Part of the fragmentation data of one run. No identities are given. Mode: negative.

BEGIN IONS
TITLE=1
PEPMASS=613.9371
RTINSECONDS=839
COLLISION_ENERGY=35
524.3918 10
528.1415 18
560.6517 61
569.9802 40
573.2646 36
585.7628 84
590.3060 90
595.6779 100
599.2087 41
END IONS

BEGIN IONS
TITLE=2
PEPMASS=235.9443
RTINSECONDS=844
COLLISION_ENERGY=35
145.9252 79
148.0044 12
191.9088 100
221.0072 54
END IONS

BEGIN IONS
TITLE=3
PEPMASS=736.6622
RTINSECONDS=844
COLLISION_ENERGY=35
462.9739 100
606.8893 43
646.3807 16
689.6716 52
692.4105 41
704.7781 20
708.2280 95
712.9644 16
721.7421 48
END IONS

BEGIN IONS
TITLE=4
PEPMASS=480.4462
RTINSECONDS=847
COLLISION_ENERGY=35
261.8463 15
405.6695 21
407.1987 27
411.8808 29
418.4389 55
427.9616 54
434.1688 100
436.9665 58
439.0356 44
444.0300 23
450.9298 20
461.9721 39
462.9113 38
465.8718 40
472.1071 41
END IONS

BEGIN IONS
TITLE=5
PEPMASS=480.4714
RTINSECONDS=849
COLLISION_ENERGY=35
333.9332 25
389.7548 91
390.9865 22
408.1432 18
433.7827 75
436.8960 100
458.0343 36
461.9674 65
462.7198 45
465.0346 16
471.0358 31
END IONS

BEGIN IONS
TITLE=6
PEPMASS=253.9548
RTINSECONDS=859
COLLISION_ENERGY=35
206.9827 35
208.0850 100
208.7797 7
210.1851 6
217.8642 4
223.9042 5
226.2034 3
235.9452 100
236.9044 4
238.0838 5
END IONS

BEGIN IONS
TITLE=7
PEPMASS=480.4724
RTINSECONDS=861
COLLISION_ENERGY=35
372.9051 31
382.7767 13
391.0086 48
422.6909 26
433.7883 30
434.9628 13
435.7192 12
436.7028 18
440.9161 26
456.9137 13
461.9868 100
472.8912 44
END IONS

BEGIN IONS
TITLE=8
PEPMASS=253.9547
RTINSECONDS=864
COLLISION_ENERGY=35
190.9969 9
194.1169 3
206.0948 7
207.0455 33
208.1355 63
209.0092 3
209.9723 24
217.8326 3
235.8972 100
236.8220 4
238.7655 6
END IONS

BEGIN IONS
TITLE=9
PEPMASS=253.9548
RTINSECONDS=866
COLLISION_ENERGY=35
191.2472 4
207.0226 18
207.9282 86
209.7746 22
210.8779 6
224.0246 15
236.0619 100
239.1701 9
END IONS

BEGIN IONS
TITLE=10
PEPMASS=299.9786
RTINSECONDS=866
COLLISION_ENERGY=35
208.2388 4
232.0177 16
244.0292 8
252.9578 51
254.0348 100
255.7575 9
271.3348 14
281.9728 41
284.1327 28
285.3525 8
END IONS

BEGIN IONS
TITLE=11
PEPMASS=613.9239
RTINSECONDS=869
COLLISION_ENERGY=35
452.3114 26
499.5916 79
565.7106 24
567.6830 25
570.8854 15
577.3703 100
604.4877 41
END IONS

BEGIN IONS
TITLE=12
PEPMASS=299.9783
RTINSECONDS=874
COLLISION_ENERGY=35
207.0409 25
229.8766 11
231.9103 16
254.0806 76
255.9251 39
257.1581 12
282.2075 100
282.9576 58
283.9279 81
285.0284 4
END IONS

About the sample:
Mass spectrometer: LTQ-FT (Thermo Fisher Scientific)
Run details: blank injection
Study: LC-MS analysis of parsley
Accession: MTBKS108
